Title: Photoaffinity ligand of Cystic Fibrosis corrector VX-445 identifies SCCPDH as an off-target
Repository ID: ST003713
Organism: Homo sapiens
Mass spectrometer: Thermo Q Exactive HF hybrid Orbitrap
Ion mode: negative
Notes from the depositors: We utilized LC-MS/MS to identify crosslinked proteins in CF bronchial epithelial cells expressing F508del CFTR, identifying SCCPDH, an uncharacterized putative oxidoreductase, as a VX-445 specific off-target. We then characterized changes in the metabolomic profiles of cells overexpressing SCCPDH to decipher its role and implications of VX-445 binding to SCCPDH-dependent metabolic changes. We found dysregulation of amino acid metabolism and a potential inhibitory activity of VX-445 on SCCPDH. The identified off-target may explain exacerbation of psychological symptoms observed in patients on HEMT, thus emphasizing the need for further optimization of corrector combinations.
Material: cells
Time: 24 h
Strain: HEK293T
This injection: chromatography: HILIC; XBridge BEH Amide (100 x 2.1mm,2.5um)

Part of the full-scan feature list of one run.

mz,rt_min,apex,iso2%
224.909,0.02,6.6e4,-
207.918,0.03,9.0e4,-
197.890,0.03,7.9e4,-
307.856,0.03,4.8e4,-
153.899,0.03,3.0e4,-
199.887,0.03,2.5e4,-
482.789,0.03,1.6e5,-
334.864,0.03,8.1e4,-
353.849,0.03,6.6e4,-
98.907,0.03,6.3e4,-
476.776,0.03,3.4e4,-
147.939,0.03,3.2e4,-
340.855,0.03,2.6e4,-
180.899,0.03,1.3e5,-
326.830,0.03,1.2e5,-
189.931,0.03,5.7e4,-
335.862,0.03,5.2e4,-
136.909,0.03,4.8e4,-
145.941,0.03,3.4e4,-
191.932,0.04,6.4e4,-
554.720,0.04,5.1e4,-
308.864,0.04,3.9e4,-
328.827,0.04,3.7e4,-
484.790,0.04,3.3e4,-
586.692,0.04,2.7e4,39
163.928,0.04,2.7e4,-
340.836,0.04,8.3e4,-
486.766,0.04,7.4e4,-
182.896,0.04,4.4e4,-
554.754,0.04,3.4e4,-
384.846,0.04,2.4e4,-
358.847,0.04,2.3e4,-
386.842,0.05,1.6e5,-
134.865,0.05,8.8e4,-
126.880,0.05,6.8e4,-
170.870,0.05,5.7e4,-
172.867,0.05,3.4e4,-
376.813,0.05,2.5e4,-
106.041,0.10,2.3e5,-
83.025,0.20,4.0e4,-
160.842,0.25,1.2e5,-
164.836,0.28,3.7e4,-
106.041,0.28,2.6e5,-
162.839,0.28,1.1e5,-
132.867,0.33,2.2e5,-
106.041,0.39,2.3e5,-
144.923,0.41,8.2e4,-
134.894,0.42,2.4e4,-
100.933,0.43,1.9e5,-
173.926,0.43,5.6e4,-
99.926,0.43,5.2e4,-
255.822,0.43,3.0e4,-
257.819,0.44,2.9e4,-
117.928,0.45,5.0e4,-
101.934,0.46,2.6e4,-
115.920,0.49,8.8e4,-
106.041,0.50,1.4e5,-
106.041,0.53,1.4e5,-
106.041,0.58,1.4e5,-
192.928,0.69,8.1e4,-
106.041,0.71,1.5e5,-
194.924,0.71,3.1e4,-
388.842,0.78,2.4e4,-
362.876,0.81,2.9e4,-
106.041,0.82,1.0e5,-
106.041,0.89,1.4e5,-
106.041,0.93,1.2e5,-
106.041,0.96,7.2e4,-
132.867,0.99,2.1e5,-
116.928,0.99,2.7e5,-
106.041,1.00,1.0e5,-
106.041,1.10,1.3e5,-
132.867,1.13,2.1e5,-
489.278,1.18,5.8e4,-
589.063,1.18,5.1e4,-
543.057,1.18,2.3e4,-
485.069,1.19,1.1e5,12
106.041,1.19,7.3e4,-
603.115,1.19,2.8e4,-
365.024,1.19,2.7e4,-
447.092,1.20,4.0e4,-
581.142,1.20,2.8e4,-
149.009,1.20,6.1e4,-
507.122,1.20,2.6e4,-
403.066,1.21,7.6e4,-
473.283,1.21,5.6e4,-
330.046,1.21,4.9e4,-
162.998,1.21,3.7e4,-
655.161,1.21,3.3e4,32
729.180,1.21,2.5e4,-
257.005,1.21,2.4e4,-
91.022,1.21,6.9e4,-
166.040,1.21,3.9e4,-
305.023,1.21,3.4e4,-
186.998,1.21,3.0e4,-
421.227,1.21,2.5e4,-
195.003,1.21,2.4e4,-
313.079,1.21,2.3e5,-
195.999,1.21,2.1e5,-
98.949,1.21,4.8e4,-
315.076,1.21,3.3e4,-
248.973,1.21,2.8e4,-
223.028,1.22,1.7e5,-
376.052,1.22,5.6e4,-
273.017,1.22,4.6e4,-
314.078,1.22,4.0e4,-
321.211,1.22,3.1e4,-
419.051,1.22,2.8e4,-
224.028,1.22,2.7e4,-
241.056,1.22,4.1e4,-
208.098,1.22,3.6e4,-
293.180,1.23,2.3e5,-
106.040,1.23,2.0e5,-
323.172,1.23,6.7e4,-
371.066,1.23,4.8e4,-
239.129,1.23,4.6e4,-
297.244,1.23,3.9e4,-
216.966,1.23,2.7e4,-
447.065,1.23,6.0e4,-
479.214,1.23,5.9e4,-
255.197,1.23,3.3e4,-
225.007,1.23,2.6e4,-
240.059,1.24,5.6e4,-
337.206,1.24,3.7e4,-
155.143,1.24,3.1e4,-
553.251,1.24,5.3e4,-
279.164,1.24,4.2e4,-
136.862,1.24,3.2e4,-
353.216,1.24,2.6e4,-
519.027,1.24,2.5e4,-
249.150,1.24,2.5e4,-
345.032,1.24,2.4e4,-
223.020,1.24,2.4e4,-
207.139,1.25,3.1e4,-
106.041,1.25,1.4e5,-
283.080,1.25,4.2e4,-
293.050,1.25,4.2e4,-
313.239,1.25,2.9e4,-
271.228,1.25,2.7e4,-
230.987,1.25,2.4e4,-
417.211,1.25,1.0e5,-
297.047,1.25,9.4e4,-
199.805,1.25,8.9e4,-
309.175,1.25,8.2e4,-
247.044,1.25,4.6e4,-
451.219,1.25,3.6e4,-
285.207,1.25,3.5e4,-
96.960,1.25,2.5e4,-
519.245,1.25,2.5e4,-
174.998,1.25,2.3e4,-
565.288,1.25,2.3e4,-
463.219,1.26,1.3e5,-
611.293,1.26,3.8e4,-
491.214,1.26,3.2e4,-
525.256,1.26,2.7e4,-
435.187,1.26,1.7e5,-
373.045,1.26,9.0e4,-
327.180,1.26,8.8e4,-
389.182,1.26,5.7e4,-
353.201,1.26,5.6e4,-
465.198,1.26,3.5e4,-
451.183,1.26,3.4e4,-
433.208,1.26,3.1e4,-
271.192,1.26,3.0e4,-
447.188,1.26,2.5e4,-
255.822,1.27,9.3e4,-
475.219,1.27,3.3e4,-
134.894,1.27,2.9e4,-
397.227,1.27,2.7e4,-
269.176,1.27,2.5e4,-
537.256,1.27,9.4e4,-
509.225,1.27,6.5e4,-
239.093,1.27,3.9e4,-
595.299,1.27,3.0e4,-
505.266,1.27,2.9e4,-
685.330,1.27,2.6e4,-
197.808,1.28,1.9e5,-
257.819,1.28,8.9e4,-
447.224,1.28,7.7e4,-
211.097,1.28,6.3e4,-
373.187,1.28,4.3e4,-
449.203,1.28,3.5e4,-
423.188,1.28,3.5e4,-
199.134,1.28,3.2e4,-
213.149,1.28,6.1e4,-
241.145,1.28,5.6e4,-
253.145,1.28,4.7e4,-
435.224,1.28,4.4e4,-
477.235,1.28,4.3e4,-
259.816,1.28,3.4e4,-
405.177,1.28,3.2e4,-
138.019,1.28,1.7e5,-
195.810,1.28,1.5e5,-
255.160,1.28,2.6e4,-
505.011,1.28,2.5e4,-
451.039,1.28,2.4e4,-
551.034,1.28,2.4e4,-
521.261,1.29,6.1e4,-
243.124,1.29,4.6e4,-
437.203,1.29,2.5e4,-
151.112,1.29,2.3e4,-
243.160,1.29,9.7e4,-
169.833,1.29,5.9e4,-
403.198,1.29,5.3e4,-
387.026,1.29,3.9e4,-
194.988,1.29,3.8e4,-
431.229,1.29,3.8e4,-
185.118,1.29,3.4e4,-
509.261,1.29,3.3e4,-
283.155,1.29,2.9e4,-
349.151,1.29,2.9e4,-
583.298,1.29,2.4e4,-
549.256,1.29,2.4e4,-
106.041,1.30,2.3e5,-
167.836,1.30,6.4e4,-
375.166,1.30,4.5e4,-
215.165,1.30,4.9e4,-
315.182,1.30,2.9e4,-
373.151,1.30,2.6e4,-
421.172,1.30,2.6e4,-
167.107,1.30,2.5e4,-
299.150,1.31,4.9e4,-
227.129,1.31,4.2e4,-
377.146,1.31,3.4e4,-
359.172,1.31,2.7e4,-
501.036,1.31,2.7e4,-
331.023,1.31,2.4e4,-
415.021,1.31,3.0e4,-
241.039,1.31,2.8e4,-
419.033,1.31,2.5e4,-
403.161,1.31,2.4e4,-
219.030,1.32,8.4e4,-
93.009,1.32,7.3e4,-
283.111,1.32,5.9e4,-
309.153,1.32,3.5e4,-
333.018,1.32,3.0e4,-
201.149,1.32,2.9e4,-
270.208,1.32,2.5e4,-
215.092,1.32,8.3e4,-
111.044,1.32,2.7e4,-
188.986,1.32,2.4e4,-
121.029,1.32,9.4e4,-
187.007,1.32,8.7e4,-
241.010,1.32,5.4e4,-
146.054,1.32,4.4e4,-
144.045,1.32,2.9e4,-
341.161,1.32,2.8e4,-
154.992,1.32,2.8e4,-
171.831,1.32,2.7e4,-
335.014,1.32,2.6e4,-
153.091,1.32,2.5e4,-
215.129,1.33,8.7e4,-
299.027,1.33,8.4e4,-
347.135,1.33,5.6e4,-
229.144,1.33,5.4e4,-
97.066,1.33,4.9e4,-
213.113,1.33,4.0e4,-
301.166,1.33,2.4e4,-
171.102,1.33,1.5e5,-
99.045,1.33,8.8e4,-
361.151,1.33,5.6e4,-
315.145,1.33,4.1e4,-
335.135,1.33,3.8e4,-
135.044,1.33,3.2e4,-
285.171,1.33,2.3e4,-
187.134,1.34,4.9e4,-
139.076,1.34,2.9e4,-
301.129,1.34,2.6e4,-
295.137,1.34,2.4e4,-
155.071,1.34,5.9e4,-
113.060,1.34,5.2e4,-
333.120,1.34,4.1e4,-
257.140,1.34,4.0e4,-
319.140,1.34,3.5e4,-
157.086,1.34,3.4e4,-
363.166,1.34,3.2e4,-
199.097,1.35,9.7e4,-
213.015,1.35,7.6e4,-
259.119,1.35,6.1e4,-
345.156,1.35,1.2e5,-
305.124,1.35,4.9e4,-
155.107,1.35,3.7e4,-
483.009,1.35,2.9e4,-
539.272,1.35,2.9e4,-
271.001,1.35,2.5e4,-
407.193,1.35,6.8e4,-
172.991,1.35,6.2e4,-
493.230,1.35,6.0e4,-
162.982,1.35,3.9e4,-
465.234,1.35,3.7e4,-
481.230,1.35,3.5e4,-
109.040,1.35,3.4e4,-
379.162,1.35,2.8e4,-
393.177,1.35,2.8e4,-
287.150,1.35,2.5e4,-
241.108,1.36,1.1e5,-
333.156,1.36,8.4e4,-
185.081,1.36,8.0e4,-
173.118,1.36,7.9e4,-
227.092,1.36,4.9e4,-
257.103,1.36,3.6e4,-
421.208,1.36,3.5e4,-
324.993,1.36,2.4e4,-
201.113,1.36,1.3e5,-
419.193,1.36,1.0e5,-
87.009,1.37,6.2e4,-
391.161,1.37,5.5e4,-
271.119,1.37,4.0e4,-
152.996,1.37,3.9e4,-
447.028,1.37,2.8e4,-
317.124,1.37,9.7e4,-
317.161,1.37,7.5e4,-
391.198,1.37,5.8e4,-
127.039,1.37,4.4e4,-
176.998,1.37,3.9e4,-
567.267,1.37,3.0e4,-
289.130,1.38,8.4e4,-
337.029,1.38,3.6e4,-
228.160,1.38,8.6e4,-
273.135,1.39,6.7e4,-
108.045,1.39,3.2e4,-
347.171,1.39,3.1e4,-
135.970,1.39,7.0e4,-
329.161,1.39,3.4e4,-
125.096,1.39,2.6e4,-
106.041,1.40,2.1e5,-
188.101,1.40,4.8e4,-
331.140,1.40,4.0e4,-
236.096,1.41,9.9e4,-
214.145,1.41,1.0e5,-
106.041,1.42,2.3e5,-
159.102,1.42,4.0e4,-
180.878,1.42,3.0e4,-
287.114,1.42,3.3e4,-
178.880,1.43,1.1e5,-
170.985,1.44,8.9e4,-
203.092,1.44,2.6e4,-
740.549,1.44,1.1e5,12
209.004,1.44,4.4e4,-
200.129,1.44,3.6e4,-
160.062,1.44,2.4e4,-
173.081,1.45,2.1e5,-
225.008,1.45,8.7e4,-
106.041,1.45,1.0e5,-
157.872,1.45,3.4e4,-
155.874,1.46,1.0e5,-
776.547,1.46,3.9e4,-
127.076,1.46,2.8e4,-
261.135,1.46,5.3e4,-
255.088,1.46,4.5e4,-
136.862,1.46,3.1e4,-
694.432,1.46,2.8e4,-
797.607,1.46,2.6e4,-
499.004,1.46,2.5e4,-
409.273,1.47,5.1e4,-
364.995,1.47,5.0e4,-
171.066,1.47,4.7e4,-
357.011,1.47,4.6e4,-
552.274,1.47,4.2e4,-
509.008,1.47,3.7e4,-
513.019,1.47,3.4e4,-
409.236,1.47,3.4e4,-
301.121,1.47,2.7e4,-
401.107,1.47,2.5e4,-
437.304,1.47,2.4e4,-
199.170,1.47,6.8e4,-
538.316,1.47,4.8e4,-
463.023,1.47,4.7e4,-
229.108,1.47,3.7e4,-
554.290,1.47,2.5e4,-
531.010,1.47,2.5e4,-
527.035,1.47,2.5e4,-
506.289,1.48,1.4e5,-
566.347,1.48,9.2e4,-
226.978,1.48,7.4e4,-
483.152,1.48,6.2e4,-
572.385,1.48,6.2e4,-
528.274,1.48,5.8e4,-
594.343,1.48,5.0e4,-
568.363,1.48,4.7e4,-
371.060,1.48,4.4e4,-
481.013,1.48,3.8e4,-
210.884,1.48,3.8e4,-
478.258,1.48,3.8e4,-
495.029,1.48,3.6e4,-
427.005,1.48,3.2e4,-
491.017,1.48,3.1e4,-
395.257,1.48,2.9e4,-
248.960,1.48,2.8e4,-
566.311,1.48,2.4e4,-
447.011,1.48,2.4e4,-
248.080,1.48,2.6e5,-
540.332,1.48,1.6e5,-
485.338,1.48,1.6e5,-
186.113,1.48,1.1e5,-
391.290,1.48,7.8e4,-
93.035,1.48,6.8e4,-
134.865,1.48,6.7e4,-
509.289,1.48,5.2e4,-
241.072,1.48,4.5e4,-
